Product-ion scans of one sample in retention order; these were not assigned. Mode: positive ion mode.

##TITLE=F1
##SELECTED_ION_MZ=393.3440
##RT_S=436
393.3467(100)
307.3088(35)
149.0222(5)
308.3195(4)
END

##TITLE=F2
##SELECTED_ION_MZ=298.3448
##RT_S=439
298.3467(100)
158.1911(20)
186.2194(7)
219.1681(6)
END

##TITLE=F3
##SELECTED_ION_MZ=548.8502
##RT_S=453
121.0646(100)
247.2069(75)
133.0876(71)
291.2303(48)
END

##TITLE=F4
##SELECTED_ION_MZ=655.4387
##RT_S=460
339.2148(100)
340.2233(21)
337.1067(12)
229.1791(5)
END

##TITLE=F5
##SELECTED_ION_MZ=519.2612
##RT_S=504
519.2615(100)
363.1726(13)
307.1170(11)
364.1883(6)
419.2315(5)
END

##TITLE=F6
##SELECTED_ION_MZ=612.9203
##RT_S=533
612.9173(100)
117.0927(7)
447.2971(6)
END

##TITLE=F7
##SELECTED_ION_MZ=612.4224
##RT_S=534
612.4133(100)
612.9175(75)
END

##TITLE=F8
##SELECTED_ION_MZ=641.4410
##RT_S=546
641.4365(100)
175.1361(6)
END

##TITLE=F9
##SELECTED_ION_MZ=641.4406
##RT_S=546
641.4361(100)
117.0929(4)
389.2480(3)
END

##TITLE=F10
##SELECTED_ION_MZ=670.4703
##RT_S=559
667.4072(100)
108.0873(69)
389.2507(44)
157.1064(41)
END

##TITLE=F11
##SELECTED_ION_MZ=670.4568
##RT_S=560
670.4572(100)
667.4023(5)
389.2506(4)
117.0912(3)
622.0169(2)
END

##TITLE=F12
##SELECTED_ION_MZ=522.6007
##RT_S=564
522.5997(100)
270.3154(3)
END

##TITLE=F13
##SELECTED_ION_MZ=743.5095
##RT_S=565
743.5056(100)
306.2779(5)
603.5332(5)
END

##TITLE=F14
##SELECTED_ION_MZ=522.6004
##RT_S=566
522.6011(100)
270.3131(3)
END

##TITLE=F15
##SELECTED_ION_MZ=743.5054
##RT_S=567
743.5026(100)
603.5471(8)
604.5328(6)
END

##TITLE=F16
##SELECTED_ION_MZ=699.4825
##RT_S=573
699.4780(100)
447.2998(2)
157.0996(2)
573.4865(2)
505.3393(2)
575.5043(2)
117.0941(2)
563.3779(2)
577.5353(1)
601.5231(1)
175.1323(1)
END

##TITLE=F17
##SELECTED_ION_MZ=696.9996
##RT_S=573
175.1352(100)
117.0895(90)
573.4904(87)
575.5040(79)
389.2718(70)
505.3234(70)
693.4547(63)
157.1078(57)
END

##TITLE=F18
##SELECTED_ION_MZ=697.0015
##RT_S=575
597.4928(100)
693.4559(88)
389.2479(79)
END

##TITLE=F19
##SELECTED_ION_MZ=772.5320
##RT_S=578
772.5272(100)
593.3843(4)
650.6137(4)
END

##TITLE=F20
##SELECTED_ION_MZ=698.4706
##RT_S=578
384.3266(100)
401.3550(48)
665.6003(34)
698.4711(25)
385.3296(21)
666.5974(14)
355.3028(13)
402.3569(11)
575.5059(11)
367.3013(6)
573.4850(5)
131.0840(4)
END

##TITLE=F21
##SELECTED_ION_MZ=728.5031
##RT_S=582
728.4985(100)
603.5346(4)
601.5269(4)
183.0417(3)
108.0865(2)
175.1336(2)
505.3428(2)
284.8121(2)
604.5457(2)
725.5184(2)
115.0776(2)
599.5051(2)
621.4193(2)
END

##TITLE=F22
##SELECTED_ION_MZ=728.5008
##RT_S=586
728.4990(100)
117.0909(3)
447.2958(3)
599.5028(2)
505.3327(2)
603.5344(2)
157.1023(2)
331.2159(1)
601.5252(1)
371.2405(1)
564.3835(1)
604.5379(1)
255.1571(1)
725.5162(1)
577.5170(1)
602.5224(1)
600.4996(1)
END

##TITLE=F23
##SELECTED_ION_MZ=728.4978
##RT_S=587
728.4968(100)
603.5389(3)
148.9965(2)
604.5400(2)
725.4964(2)
563.3803(2)
601.5233(2)
337.1015(2)
115.0753(1)
577.5112(1)
602.5201(1)
599.5023(1)
215.1492(1)
END

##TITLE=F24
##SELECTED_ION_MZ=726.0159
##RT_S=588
601.5099(100)
599.4991(96)
337.1080(89)
603.5377(87)
563.3826(76)
157.1156(74)
109.0974(69)
115.9641(69)
600.5193(68)
723.4888(67)
597.4835(66)
END

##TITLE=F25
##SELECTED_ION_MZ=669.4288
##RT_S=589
669.4299(100)
667.4058(14)
646.9237(8)
646.4306(7)
87.0440(5)
END

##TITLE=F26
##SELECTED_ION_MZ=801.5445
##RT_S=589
801.5486(100)
184.0758(8)
659.5945(3)
END

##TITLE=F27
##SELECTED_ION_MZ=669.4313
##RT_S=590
669.4318(100)
667.4015(21)
646.4360(11)
646.9263(6)
647.4359(5)
261.2250(4)
END

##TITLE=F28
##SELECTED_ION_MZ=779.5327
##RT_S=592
779.5350(100)
184.0742(7)
650.6028(4)
END

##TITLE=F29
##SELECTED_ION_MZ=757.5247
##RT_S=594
757.5204(100)
184.0717(7)
175.1321(5)
755.4608(4)
233.1765(4)
117.0907(4)
447.2923(3)
186.1197(2)
END

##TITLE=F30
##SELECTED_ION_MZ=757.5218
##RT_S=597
757.5198(100)
184.0735(4)
117.0924(3)
755.4578(1)
563.3751(1)
175.1350(1)
447.2958(1)
679.4561(1)
505.3340(1)
115.0755(1)
622.4258(1)
186.1234(1)
389.2471(1)
629.5482(1)
621.4180(1)
END

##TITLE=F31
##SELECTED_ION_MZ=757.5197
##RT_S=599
757.5201(100)
184.0743(6)
755.4583(3)
117.0895(2)
389.2518(2)
447.2985(2)
175.1345(2)
233.1721(1)
563.3793(1)
448.3095(1)
505.3377(1)
622.4291(1)
621.4269(1)
564.3864(1)
284.8163(1)
679.4733(1)
662.5867(1)
END

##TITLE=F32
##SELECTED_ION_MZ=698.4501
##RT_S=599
698.4525(100)
575.5063(9)
675.4530(7)
576.5071(6)
573.4847(6)
675.9565(6)
599.4969(5)
597.4801(4)
574.4902(3)
81.0711(3)
577.5256(3)
97.1022(3)
END

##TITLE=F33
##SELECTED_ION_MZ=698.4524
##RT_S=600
698.4535(100)
575.4973(10)
675.4448(7)
675.9489(6)
601.5305(4)
576.5048(4)
603.5269(4)
599.5005(4)
639.4280(4)
END

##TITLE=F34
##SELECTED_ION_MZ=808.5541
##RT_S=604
808.5546(100)
685.6174(6)
175.1331(4)
284.8139(4)
687.6303(4)
686.6188(4)
563.3855(3)
END

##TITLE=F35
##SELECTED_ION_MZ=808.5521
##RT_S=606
808.5525(100)
687.6265(6)
806.5411(5)
805.5697(4)
685.6244(3)
433.2753(3)
END

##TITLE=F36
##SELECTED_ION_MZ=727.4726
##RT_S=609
727.4750(100)
599.5056(12)
603.5322(9)
600.5081(7)
148.9979(7)
725.5143(6)
601.5210(6)
87.0460(4)
602.5324(3)
284.8155(3)
674.1284(3)
339.2966(2)
705.4757(2)
END

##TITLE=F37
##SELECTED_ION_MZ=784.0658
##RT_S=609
184.0738(100)
563.3806(72)
117.0911(64)
447.2892(52)
737.4997(46)
621.4199(45)
679.4589(41)
175.1299(34)
389.2495(32)
505.3373(29)
186.1241(25)
291.2267(23)
738.5158(23)
233.1716(23)
449.2982(21)
622.4271(21)
END

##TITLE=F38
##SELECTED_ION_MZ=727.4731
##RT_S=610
727.4735(100)
599.5056(13)
149.0011(8)
704.9755(8)
603.5424(6)
704.4702(5)
725.5106(4)
601.5062(4)
705.4788(4)
600.5042(3)
183.0395(3)
604.5366(3)
674.1122(3)
578.5341(3)
602.5222(3)
724.4977(2)
577.5287(2)
END

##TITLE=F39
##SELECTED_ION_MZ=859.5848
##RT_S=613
859.5880(100)
190.9018(6)
157.1196(4)
282.2795(3)
END

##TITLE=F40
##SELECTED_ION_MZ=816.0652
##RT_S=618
816.0629(100)
687.6307(10)
117.0935(8)
688.6357(6)
814.5466(6)
233.1749(3)
184.0736(3)
689.6372(2)
175.1319(2)
447.2938(2)
621.4184(2)
692.6584(2)
157.1042(1)
END

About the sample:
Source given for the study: food metagenome
MS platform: maXis
Method: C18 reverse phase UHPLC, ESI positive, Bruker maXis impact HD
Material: Cheese_goat_semi_hard_or_soft
Setting: solid material, frozen
Extract: ethanol-water (19:1)
Study: GFOP - Food - Beverage - Data set 1
MassIVE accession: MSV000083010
